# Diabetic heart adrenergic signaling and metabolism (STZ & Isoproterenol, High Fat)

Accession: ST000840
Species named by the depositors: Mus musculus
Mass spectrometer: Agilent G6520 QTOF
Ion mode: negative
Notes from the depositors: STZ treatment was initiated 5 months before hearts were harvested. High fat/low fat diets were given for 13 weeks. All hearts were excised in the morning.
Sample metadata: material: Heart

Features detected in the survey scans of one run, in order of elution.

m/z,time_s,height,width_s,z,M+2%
326.033,1832,7.7e2,30,-,-
380.905,1832,7.0e2,34,-,-
407.158,1833,8.4e2,78,-,-
202.058,1833,6.9e2,16,-,-
248.975,1834,1.4e3,142,-,-
330.974,1834,7.7e2,20,-,-
525.340,1836,8.2e2,76,-,-
134.975,1836,7.2e2,67,-,-
433.295,1837,8.4e2,44,-,-
293.181,1837,7.3e2,15,-,-
280.905,1837,6.9e2,9,-,-
561.321,1838,8.6e2,26,-,-
155.949,1838,8.2e2,115,-,-
291.099,1839,8.4e2,16,-,-
416.271,1840,7.3e2,17,-,-
274.056,1841,8.9e2,19,-,-
330.979,1841,8.3e2,22,-,-
480.972,1841,7.2e2,64,-,-
515.286,1841,6.8e2,6,-,-
984.995,1842,9.0e2,91,-,-
361.192,1846,8.1e2,61,-,-
293.179,1847,7.5e2,9,-,-
938.995,1848,9.9e2,417,-,-
380.978,1848,9.0e2,34,-,-
461.277,1848,7.8e2,16,-,-
235.000,1848,7.0e2,17,-,-
325.183,1848,7.0e2,13,-,-
290.063,1849,8.7e2,27,-,-
287.913,1849,7.1e2,15,-,-
212.081,1849,7.0e2,14,-,-
136.893,1851,1.5e3,101,-,-
329.290,1851,1.2e3,89,-,-
176.903,1852,1.4e3,4,-,-
193.056,1852,8.2e2,19,-,-
174.956,1853,1.1e3,54,-,-
325.186,1854,7.3e2,102,-,-
422.232,1855,9.6e2,73,-,-
430.976,1856,1.1e3,61,-,-
318.886,1856,8.5e2,9,-,-
396.866,1856,8.0e2,62,-,-
